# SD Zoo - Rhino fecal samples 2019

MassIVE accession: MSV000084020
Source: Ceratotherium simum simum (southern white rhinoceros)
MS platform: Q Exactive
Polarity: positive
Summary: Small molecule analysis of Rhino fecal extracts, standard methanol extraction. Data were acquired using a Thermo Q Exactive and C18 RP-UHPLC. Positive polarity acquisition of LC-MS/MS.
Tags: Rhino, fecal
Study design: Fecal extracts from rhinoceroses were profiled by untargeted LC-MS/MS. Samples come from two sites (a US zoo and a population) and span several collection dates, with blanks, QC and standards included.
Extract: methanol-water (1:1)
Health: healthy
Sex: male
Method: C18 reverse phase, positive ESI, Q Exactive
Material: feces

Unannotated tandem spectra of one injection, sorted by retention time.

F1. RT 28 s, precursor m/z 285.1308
Mz=256.9981 intensity=67
Mz=285.1314 intensity=999

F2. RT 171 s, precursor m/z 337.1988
Mz=57.9992 intensity=51
Mz=73.0470 intensity=65
Mz=292.1322 intensity=65
Mz=337.1989 intensity=999

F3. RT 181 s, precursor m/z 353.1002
Mz=63.0709 intensity=99
Mz=249.1868 intensity=122
Mz=353.1006 intensity=999

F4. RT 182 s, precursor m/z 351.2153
Mz=50.9070 intensity=53
Mz=87.0931 intensity=66
Mz=351.2148 intensity=999

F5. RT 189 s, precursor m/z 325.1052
Mz=76.0120 intensity=103
Mz=319.9466 intensity=137
Mz=325.1036 intensity=999

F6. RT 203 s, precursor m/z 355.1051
Mz=196.9810 intensity=13
Mz=310.1133 intensity=36
Mz=355.1060 intensity=999

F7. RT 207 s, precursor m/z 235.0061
Mz=69.0703 intensity=49
Mz=81.0701 intensity=54
Mz=84.9599 intensity=61
Mz=93.0697 intensity=71
Mz=121.1016 intensity=51
Mz=191.0163 intensity=85
Mz=223.0589 intensity=54
Mz=226.8481 intensity=47
Mz=235.0062 intensity=999

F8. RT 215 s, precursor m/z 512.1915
Mz=89.0594 intensity=64
Mz=96.1347 intensity=68
Mz=183.0829 intensity=61
Mz=260.3106 intensity=81
Mz=395.1269 intensity=139
Mz=413.1392 intensity=107
Mz=423.1226 intensity=999
Mz=424.1273 intensity=136
Mz=441.1316 intensity=283
Mz=442.1329 intensity=71
Mz=459.1433 intensity=407

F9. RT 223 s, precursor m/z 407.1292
Mz=51.0028 intensity=43
Mz=94.1068 intensity=50
Mz=126.1200 intensity=49
Mz=145.9327 intensity=47
Mz=149.0187 intensity=999
Mz=175.1874 intensity=52
Mz=177.9382 intensity=55
Mz=215.8339 intensity=56
Mz=217.0463 intensity=90
Mz=235.0556 intensity=599
Mz=321.0928 intensity=459
Mz=352.3895 intensity=62
Mz=382.9335 intensity=52
Mz=383.8469 intensity=56
Mz=407.1283 intensity=149

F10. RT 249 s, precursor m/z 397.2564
Mz=101.0829 intensity=54
Mz=209.0790 intensity=115
Mz=397.2563 intensity=999

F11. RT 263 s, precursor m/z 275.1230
Mz=54.9632 intensity=44
Mz=91.0542 intensity=70
Mz=105.0700 intensity=98
Mz=112.9758 intensity=52
Mz=119.0855 intensity=62
Mz=122.0968 intensity=62
Mz=145.1019 intensity=50
Mz=150.0921 intensity=171
Mz=265.1392 intensity=141
Mz=275.1232 intensity=999

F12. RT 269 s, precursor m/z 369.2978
Mz=177.2019 intensity=63
Mz=226.9075 intensity=66
Mz=258.1317 intensity=69
Mz=358.7081 intensity=66
Mz=369.3004 intensity=999

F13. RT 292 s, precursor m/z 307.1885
Mz=65.0984 intensity=33
Mz=69.0703 intensity=61
Mz=69.8901 intensity=34
Mz=81.0701 intensity=86
Mz=95.0855 intensity=106
Mz=109.1012 intensity=56
Mz=262.8984 intensity=47
Mz=307.1875 intensity=999

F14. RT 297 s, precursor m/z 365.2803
Mz=125.9797 intensity=238
Mz=126.0524 intensity=999
Mz=149.8993 intensity=217
Mz=240.2318 intensity=340
Mz=262.2148 intensity=386
Mz=296.7682 intensity=204
Mz=307.0367 intensity=263
Mz=307.2717 intensity=492

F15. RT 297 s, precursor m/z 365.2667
Mz=54.9023 intensity=39
Mz=126.0528 intensity=164
Mz=190.9003 intensity=45
Mz=199.0696 intensity=50
Mz=232.9517 intensity=52
Mz=240.2306 intensity=51
Mz=262.2152 intensity=145
Mz=307.2729 intensity=139
Mz=365.2677 intensity=999

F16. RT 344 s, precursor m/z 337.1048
Mz=57.0099 intensity=57
Mz=64.9777 intensity=65
Mz=66.9109 intensity=62
Mz=73.9003 intensity=60
Mz=95.0855 intensity=70
Mz=193.9460 intensity=64
Mz=275.3435 intensity=67
Mz=337.1039 intensity=999

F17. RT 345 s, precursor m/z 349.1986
Mz=60.0736 intensity=9
Mz=136.0746 intensity=12
Mz=349.1989 intensity=999

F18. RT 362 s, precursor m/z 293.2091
Mz=58.9546 intensity=41
Mz=78.1069 intensity=41
Mz=117.8709 intensity=48
Mz=219.1754 intensity=58
Mz=235.0938 intensity=47
Mz=293.2091 intensity=999

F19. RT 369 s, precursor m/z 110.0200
Mz=67.0546 intensity=49
Mz=77.9990 intensity=116
Mz=87.0042 intensity=999
Mz=88.0043 intensity=63
Mz=96.0094 intensity=120
Mz=97.0097 intensity=42

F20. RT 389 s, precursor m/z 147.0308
Mz=122.0193 intensity=52
Mz=123.9643 intensity=123
Mz=124.0150 intensity=999
Mz=142.0257 intensity=112
Mz=147.0311 intensity=45

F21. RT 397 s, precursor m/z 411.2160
Mz=133.8308 intensity=49
Mz=154.0839 intensity=55
Mz=235.7864 intensity=57
Mz=342.9314 intensity=51
Mz=344.6790 intensity=51
Mz=348.2869 intensity=140
Mz=370.1829 intensity=59
Mz=411.2145 intensity=999

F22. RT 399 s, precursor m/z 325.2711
Mz=64.9778 intensity=96
Mz=148.8158 intensity=72
Mz=153.9450 intensity=61
Mz=181.0840 intensity=75
Mz=237.1100 intensity=69
Mz=325.2715 intensity=999

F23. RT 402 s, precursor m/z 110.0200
Mz=67.0547 intensity=55
Mz=77.9990 intensity=92
Mz=87.0042 intensity=999
Mz=88.0042 intensity=66
Mz=96.0094 intensity=107

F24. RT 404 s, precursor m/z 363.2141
Mz=90.9767 intensity=142
Mz=273.1049 intensity=50
Mz=363.2144 intensity=999

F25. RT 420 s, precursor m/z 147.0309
Mz=64.9275 intensity=46
Mz=119.0856 intensity=46
Mz=122.0191 intensity=60
Mz=123.9645 intensity=317
Mz=124.0150 intensity=999
Mz=130.0289 intensity=43
Mz=142.0258 intensity=109
Mz=147.0311 intensity=48

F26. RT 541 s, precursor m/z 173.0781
Mz=55.9337 intensity=34
Mz=94.0056 intensity=49
Mz=133.1780 intensity=47
Mz=149.9400 intensity=49
Mz=173.0791 intensity=999

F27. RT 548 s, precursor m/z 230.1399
Mz=148.0869 intensity=176
Mz=230.1400 intensity=999

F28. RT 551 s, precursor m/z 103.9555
Mz=58.0657 intensity=136
Mz=62.9295 intensity=999
Mz=64.9203 intensity=44
Mz=77.0548 intensity=50

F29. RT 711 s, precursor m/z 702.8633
Mz=81.0527 intensity=41
Mz=90.9767 intensity=409
Mz=106.8889 intensity=53
Mz=158.9641 intensity=515
Mz=226.9516 intensity=999
Mz=362.9275 intensity=155
Mz=619.3774 intensity=72
Mz=633.8734 intensity=66

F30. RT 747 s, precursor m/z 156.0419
Mz=72.9374 intensity=543
Mz=73.9377 intensity=76
Mz=74.0967 intensity=126
Mz=90.9478 intensity=390
Mz=91.9483 intensity=50
Mz=96.9378 intensity=70
Mz=108.9581 intensity=56
Mz=113.9636 intensity=999
Mz=114.9657 intensity=134
Mz=115.9642 intensity=81
Mz=126.9555 intensity=81
Mz=130.0628 intensity=108
Mz=131.9743 intensity=463
Mz=132.9750 intensity=95
Mz=133.9740 intensity=66
Mz=156.0420 intensity=774
